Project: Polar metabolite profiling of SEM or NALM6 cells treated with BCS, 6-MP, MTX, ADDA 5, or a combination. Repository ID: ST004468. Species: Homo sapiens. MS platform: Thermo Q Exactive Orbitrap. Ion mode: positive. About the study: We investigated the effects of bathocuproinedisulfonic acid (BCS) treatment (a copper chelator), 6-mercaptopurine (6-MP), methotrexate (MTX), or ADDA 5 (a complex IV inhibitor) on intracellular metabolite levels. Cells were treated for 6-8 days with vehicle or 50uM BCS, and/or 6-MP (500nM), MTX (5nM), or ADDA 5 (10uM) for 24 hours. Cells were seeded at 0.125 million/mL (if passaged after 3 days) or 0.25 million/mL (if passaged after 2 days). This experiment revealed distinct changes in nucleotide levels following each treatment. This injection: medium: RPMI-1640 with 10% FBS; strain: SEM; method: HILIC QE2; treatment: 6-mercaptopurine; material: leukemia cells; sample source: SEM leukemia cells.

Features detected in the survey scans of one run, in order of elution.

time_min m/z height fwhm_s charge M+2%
3.14 576.089 2.7e5 35 - -
3.14 212.103 2.5e5 34 - -
3.14 352.059 1.9e5 22 - -
3.14 299.123 1.8e5 16 - -
3.14 244.101 1.8e5 15 - -
3.16 271.092 1.1e6 25 - -
3.16 114.055 7.7e5 18 - -
3.16 170.118 6.8e5 28 - -
3.16 363.025 5.4e5 18 - -
3.16 316.066 4.2e5 35 - -
3.16 188.092 3.2e5 26 - -
3.16 307.038 3.0e5 19 - -
3.16 124.112 2.1e5 38 - -
3.16 324.017 2.0e5 16 - -
3.16 162.103 1.8e5 18 - -
3.16 166.105 1.7e5 13 - -
3.16 140.082 1.6e5 21 - -
3.16 228.098 1.5e5 13 - -
3.16 362.157 1.3e5 12 - -
3.16 327.008 1.2e5 13 - -
3.16 263.096 1.2e5 9 - -
3.16 175.148 1.2e5 18 - -
3.19 240.080 4.3e5 22 - -
3.19 194.045 3.8e5 15 - -
3.19 124.039 2.5e5 50 - -
3.19 239.102 2.2e5 50 - -
3.19 437.166 1.7e5 19 - -
3.19 254.085 1.6e5 34 - -
3.19 216.050 1.5e5 9 - -
3.19 202.180 1.2e5 16 - -
3.19 319.090 1.1e5 6 - -
3.19 268.081 9.2e4 15 - -
3.21 141.066 1.0e6 27 - -
3.21 297.108 7.7e5 64 1 -
3.21 185.045 3.2e5 18 - -
3.21 246.170 2.2e5 21 - -
3.21 761.991 1.8e5 18 - -
3.21 170.092 1.7e5 18 - -
3.21 178.050 1.7e5 47 - -
3.21 399.103 1.3e5 12 - -
3.21 288.107 1.3e5 9 - -
3.21 284.087 1.2e5 10 - -
3.24 132.066 5.1e5 16 - -
3.24 253.082 4.1e5 29 - -
3.24 294.108 3.8e5 21 - -
3.24 257.113 3.7e5 34 - -
3.24 142.123 3.0e5 31 - -
3.24 112.039 2.9e5 18 - -
3.24 188.128 2.7e5 32 - -
3.24 167.095 2.0e5 34 - -
3.24 328.122 1.1e5 16 - -
3.24 125.096 1.0e5 7 - -
3.26 335.085 4.2e5 15 - -
3.26 216.087 4.0e5 22 - -
3.26 168.011 2.6e5 19 - -
3.26 308.124 1.6e5 26 - -
3.26 272.095 1.4e5 10 - -
3.26 148.097 1.2e5 10 - -
3.26 270.116 1.1e5 7 - -
3.26 305.038 1.1e5 9 - -
3.29 172.060 3.8e5 18 - -
3.29 267.097 3.3e5 48 - -
3.29 451.026 1.8e5 25 - -
3.29 433.331 1.7e5 102 - -
3.31 184.108 1.9e5 25 - -
3.31 274.092 1.3e5 10 - -
3.31 247.088 1.2e5 13 - -
3.31 324.119 9.3e4 13 - -
3.33 327.118 7.1e5 48 - -
3.33 547.059 6.5e5 48 1 -
3.33 140.071 3.5e5 18 - -
3.33 418.070 3.5e5 22 - -
3.33 378.075 2.3e5 82 - -
3.33 215.074 1.5e5 67 - -
3.33 278.145 1.2e5 9 - -
3.36 414.114 3.6e5 22 - -
3.36 254.113 2.3e5 28 - -
3.36 224.103 2.3e5 45 - -
3.36 198.076 1.7e5 53 - -
3.36 338.134 1.4e5 23 - -
3.36 350.059 1.4e5 25 - -
3.36 384.140 1.3e5 9 - -
3.36 160.087 1.2e5 18 - -
3.36 158.118 1.1e5 18 - -
3.38 196.108 3.6e5 26 - -
3.38 303.071 3.3e5 18 - -
3.38 187.071 1.8e5 28 - -
3.38 200.092 1.4e5 22 - -
3.41 126.055 7.1e5 29 - -
3.41 311.073 5.5e5 19 - -
3.41 157.170 3.4e5 51 - -
3.41 498.879 3.2e5 35 - -
3.41 365.095 2.4e5 37 - -
3.41 501.135 2.0e5 22 - -
3.41 283.056 1.9e5 25 - -
3.41 217.071 1.6e5 12 - -
3.41 326.134 1.5e5 48 - -
3.41 97.076 1.4e5 12 - -
3.41 193.061 1.1e5 13 - -
3.43 311.087 4.6e5 19 - -
3.43 158.081 2.2e5 75 - -
3.43 175.123 1.3e5 26 - -
3.43 147.076 1.3e5 19 - -
3.43 385.087 1.2e5 18 - -
3.43 329.005 1.1e5 20 - -
3.43 119.090 1.1e5 16 - -
3.46 289.091 1.1e6 20 - -
3.46 443.093 3.4e5 29 - -
3.46 204.123 2.1e5 35 - -
3.46 246.097 1.9e5 42 - -
3.46 199.071 1.7e5 22 - -
3.46 123.080 1.1e5 22 - -
3.46 214.180 1.0e5 10 - -
3.48 284.124 2.4e5 44 - -
3.48 599.057 1.4e5 17 - -
3.48 822.634 1.3e5 10 - -
3.48 536.166 1.2e5 26 - -
3.48 108.044 1.0e5 15 - -
3.50 329.097 9.3e5 20 1 -
3.50 594.041 3.7e5 22 1 -
3.50 352.321 2.3e5 78 - -
3.50 163.133 1.7e5 51 - -
3.50 543.110 1.7e5 22 - -
3.50 472.915 1.6e5 20 - -
3.50 167.089 1.4e5 18 - -
3.50 147.080 1.2e5 17 - -
3.53 910.849 6.3e5 25 - -
3.53 343.129 5.9e5 12 - -
3.53 211.088 4.5e5 17 - -
3.53 289.065 3.6e5 15 - -
3.53 184.084 3.0e5 28 - -
3.53 169.061 2.7e5 28 - -
3.53 328.077 2.3e5 36 - -
3.53 354.129 1.7e5 39 - -
3.53 318.081 1.4e5 17 - -
3.53 354.082 1.2e5 13 - -
3.53 138.079 1.1e5 20 - -
3.55 120.068 9.7e5 22 - -
3.55 142.050 8.2e5 25 - -
3.55 377.164 3.9e5 17 - -
3.55 374.127 3.5e5 32 - -
3.55 912.846 2.7e5 22 - -
3.55 242.113 1.9e5 29 - -
3.55 245.065 1.8e5 13 - -
3.55 123.092 1.7e5 68 - -
3.55 122.079 1.6e5 23 - -
3.58 193.078 1.1e6 15 1 -
3.58 186.089 9.6e5 22 - -
3.58 144.065 5.4e5 35 - -
3.58 185.081 3.5e5 23 - -
3.58 192.082 3.0e5 16 - -
3.58 100.039 2.7e5 17 - -
3.58 134.060 2.6e5 17 - -
3.58 169.050 1.5e5 13 - -
3.58 194.118 1.1e5 37 - -
3.60 111.055 9.8e5 20 - -
3.60 152.071 9.6e5 16 - -
3.60 269.113 5.9e5 44 - -
3.60 147.092 2.9e5 41 - -
3.60 113.066 2.8e5 12 - -
3.60 222.097 2.8e5 17 - -
3.60 154.074 2.6e5 25 - -
3.60 206.066 2.2e5 25 - -
3.60 881.874 2.1e5 20 - -
3.60 434.101 1.7e5 16 - -
3.60 456.124 1.1e5 9 - -
3.63 202.071 8.7e5 42 - -
3.63 270.096 4.5e5 17 - -
3.63 113.067 3.7e5 12 - -
3.63 235.069 3.4e5 16 - -
3.63 484.901 2.5e5 36 - -
3.63 911.851 2.4e5 29 - -
3.63 200.103 2.4e5 20 - -
3.63 420.318 1.7e5 106 - -
3.63 352.114 1.4e5 41 - -
3.65 323.104 6.1e5 12 - -
3.65 184.061 4.9e5 23 - -
3.65 382.070 4.0e5 38 - -
3.65 136.112 3.9e5 226 - -
3.65 442.912 2.7e5 52 - -
3.65 289.074 2.2e5 17 - -
3.65 411.096 2.0e5 35 - -
3.65 900.858 1.7e5 13 - -
3.65 453.161 1.6e5 48 - -
3.65 284.294 1.6e5 34 - -
3.65 271.045 1.6e5 20 - -
3.65 128.107 1.3e5 41 - -
3.65 894.849 1.2e5 17 - -
3.65 278.145 1.2e5 12 - -
3.65 178.069 1.2e5 19 - -
3.67 121.040 3.1e5 28 - -
3.67 453.932 2.1e5 25 - -
3.67 491.104 1.3e5 12 - -
3.67 444.379 9.3e4 14 - -
3.70 880.873 6.6e5 20 - -
3.70 905.893 5.2e5 29 1 42
3.70 185.102 5.2e5 7 - -
3.70 156.077 4.8e5 17 - -
3.70 548.010 3.7e5 28 - -
3.70 115.039 3.3e5 20 - -
3.70 470.032 3.0e5 52 - -
3.70 128.071 2.0e5 83 - -
3.70 241.150 1.7e5 41 - -
3.70 228.232 1.3e5 17 - -
3.70 385.048 1.2e5 19 - -
3.70 274.092 1.2e5 12 - -
3.70 203.062 9.7e4 16 - -
3.70 782.602 8.9e4 13 - -
3.72 341.097 1.0e6 56 1 -
3.72 114.068 5.4e5 16 - -
3.72 159.076 4.3e5 61 - -
3.72 235.007 3.7e5 19 - -
3.72 395.089 3.3e5 10 - -
3.72 270.315 2.3e5 45 - -
3.72 572.009 2.0e5 13 - -
3.72 174.103 1.9e5 36 - -
3.72 381.091 1.8e5 13 - -
3.72 150.103 1.7e5 27 - -
3.72 523.956 1.5e5 30 - -
3.72 436.044 1.3e5 13 - -
3.72 157.030 1.3e5 7 - -
3.75 260.113 1.0e6 25 1 -
3.75 269.046 7.3e5 13 - -
3.75 150.128 3.0e5 85 - -
3.75 369.092 3.0e5 62 - -
3.75 685.019 2.9e5 27 - -
3.75 483.908 2.3e5 41 - -
3.75 170.096 2.1e5 109 - -
3.75 268.050 2.1e5 10 - -
3.75 113.023 2.0e5 30 - -
3.75 109.076 1.7e5 32 - -
3.75 229.118 1.3e5 12 - -
3.75 128.090 1.1e5 22 - -
3.77 522.028 2.4e5 14 - -
3.77 422.977 1.8e5 52 - -
3.77 175.148 1.4e5 17 - -
3.77 536.166 1.3e5 16 - -
3.77 299.123 1.2e5 38 - -
3.79 846.903 6.8e5 26 1 33
3.79 242.066 2.5e5 33 - -
3.79 199.027 2.4e5 17 - -
3.79 270.061 1.8e5 26 - -
3.79 172.080 1.7e5 36 - -
3.79 133.079 1.6e5 63 - -
3.79 297.134 1.5e5 75 - -
3.79 99.055 1.1e5 12 - -
3.79 97.102 8.7e4 12 - -
3.82 150.055 4.3e5 35 - -
3.82 234.133 3.5e5 54 - -
3.82 244.101 2.0e5 48 - -
3.82 481.942 1.5e5 41 - -
3.82 228.087 1.4e5 42 - -
3.82 211.169 1.3e5 32 - -
3.82 344.099 1.0e5 6 - -
3.84 162.076 8.4e5 43 - -
3.84 262.092 3.8e5 52 - -
3.84 172.141 1.6e5 150 - -
3.84 775.602 1.6e5 33 - -
3.84 126.074 1.4e5 9 - -
3.84 273.108 1.3e5 57 - -
3.84 322.103 1.2e5 14 - -
3.84 187.080 1.1e5 7 - -
3.87 150.113 1.6e5 30 - -
3.87 175.080 1.4e5 16 - -
3.87 123.080 1.2e5 14 - -
3.87 119.090 1.2e5 10 - -
3.89 257.090 6.5e5 32 - -
3.89 345.118 4.6e5 36 - -
3.89 226.119 1.8e5 78 - -
3.89 198.076 1.5e5 23 - -
3.89 272.095 1.4e5 19 - -
3.89 328.112 1.3e5 38 - -
3.89 136.039 1.2e5 36 - -
3.89 335.054 1.2e5 9 - -
3.91 111.493 2.3e5 62 - -
3.91 178.050 1.9e5 42 - -
3.91 358.368 1.6e5 83 - -
3.91 160.061 1.4e5 20 - -
3.91 367.059 1.3e5 39 - -
3.91 229.199 1.3e5 7 - -
3.91 364.009 1.2e5 12 - -
3.91 290.240 1.1e5 46 - -
3.91 84.620 9.9e4 14 - -
3.91 780.587 9.8e4 10 - -
3.94 214.090 9.2e5 65 - -
3.94 257.054 2.1e5 14 - -
3.94 213.059 1.5e5 39 - -
3.94 123.100 1.4e5 30 - -
3.94 220.082 1.3e5 13 - -
3.94 721.505 1.3e5 14 - -
3.94 312.017 1.2e5 9 - -
3.96 342.027 1.1e6 17 1 -
3.96 196.061 1.0e6 40 - -
3.96 271.092 1.0e6 22 - -
3.96 449.968 7.8e5 61 - -
3.96 306.006 5.5e5 14 - -
3.96 359.054 4.7e5 22 - -
3.96 428.951 4.1e5 53 1 27
3.96 234.097 3.4e5 32 - -
3.96 431.093 2.2e5 22 - -
3.96 272.088 1.9e5 29 - -
3.96 191.164 1.4e5 55 - -
3.96 337.049 1.4e5 30 - -
3.96 284.294 1.2e5 17 - -
3.96 352.113 1.1e5 9 - -
3.99 246.061 6.4e5 35 - -
3.99 153.066 5.9e5 57 - -
3.99 255.098 4.5e5 32 - -
3.99 399.103 2.8e5 27 - -
3.99 312.114 1.9e5 17 - -
3.99 163.112 1.1e5 19 - -
4.01 412.936 6.1e5 46 - -
4.01 239.102 1.7e5 25 - -
4.01 413.082 1.7e5 33 - -
4.01 84.509 1.4e5 19 - -
4.01 247.088 1.1e5 17 - -
4.01 200.092 1.0e5 14 - -
4.04 446.003 5.7e5 71 - -
4.04 190.071 1.9e5 23 - -
4.04 72.044 1.4e5 23 - -
4.04 294.115 1.1e5 33 - -
4.06 154.050 6.3e5 27 - -
4.06 252.108 5.3e5 20 - -
4.06 233.113 2.2e5 40 - -
4.06 455.121 2.1e5 12 - -
4.06 265.062 1.5e5 58 - -
4.06 343.092 1.5e5 13 - -
4.06 116.071 1.2e5 7 - -
4.06 320.097 1.2e5 13 - -
4.06 216.100 9.9e4 25 - -
4.08 140.034 3.3e5 19 - -
4.08 361.124 1.5e5 33 - -
4.08 117.102 1.3e5 126 - -
4.11 138.055 4.8e5 32 - -
4.11 474.009 3.5e5 10 - -
4.11 147.080 1.4e5 25 - -
4.11 283.078 1.3e5 84 - -
4.11 175.148 1.0e5 13 - -
4.13 139.050 1.0e6 26 - -
4.13 184.072 6.5e5 17 - -
4.13 449.981 2.9e5 29 - -
4.13 170.069 1.3e5 25 - -
4.16 86.060 4.5e5 25 - -
4.16 257.095 3.7e5 48 - -
4.16 214.119 1.8e5 43 - -
4.16 296.124 1.4e5 26 - -
4.16 506.256 1.2e5 45 - -
4.16 258.094 1.1e5 23 - -
4.16 211.169 1.0e5 7 - -
4.18 260.076 3.4e5 46 - -
4.18 532.015 1.8e5 52 - -
4.18 290.058 1.3e5 20 - -
4.18 258.108 1.2e5 13 - -
4.18 772.584 9.7e4 10 - -
4.18 309.126 9.1e4 10 - -
4.20 446.019 3.4e5 48 - -
4.20 232.075 1.1e5 6 - -
4.23 157.097 1.0e6 26 - -
4.23 257.065 9.1e5 61 - -
4.23 445.952 7.2e5 46 - -
4.23 157.061 6.7e5 22 - -
4.23 237.087 2.6e5 26 - -
4.23 257.054 1.9e5 14 - -
4.23 369.110 1.7e5 20 - -
4.23 844.947 1.4e5 13 - -
4.23 297.134 1.4e5 12 - -
4.23 119.090 1.2e5 52 - -
4.23 170.045 9.8e4 12 - -
4.25 215.066 9.2e5 39 - -
4.25 842.951 4.0e5 53 - -
4.25 146.045 2.8e5 16 - -
4.25 164.055 2.8e5 14 - -
4.25 266.066 1.1e5 22 - -
4.25 90.547 9.9e4 72 - -
4.25 90.108 9.7e4 19 - -
4.25 226.159 8.8e4 17 - -
4.25 140.071 8.6e4 16 - -
4.28 112.039 4.0e5 19 - -
4.28 356.108 1.7e5 72 - -
4.28 298.103 1.6e5 74 - -
4.28 175.080 1.3e5 23 - -
4.28 136.067 1.1e5 13 - -
4.28 191.066 9.1e4 14 - -
4.30 187.071 3.4e5 26 - -
4.30 127.032 1.4e5 23 - -
4.30 284.124 1.3e5 10 - -
4.30 335.054 1.1e5 17 - -
4.30 197.064 9.4e4 13 - -
4.32 120.068 6.9e5 42 - -
4.32 121.076 5.6e5 14 - -
4.32 303.071 4.4e5 25 - -
4.32 315.118 3.8e5 56 - -
4.32 137.059 3.0e5 16 - -
4.32 260.084 2.5e5 48 - -
4.32 540.038 1.6e5 20 - -
4.32 449.031 1.5e5 29 - -
4.35 815.936 9.9e5 33 - -
4.35 133.076 9.2e5 56 - -
4.35 117.085 4.4e5 7 - -
4.35 285.054 4.1e5 22 - -
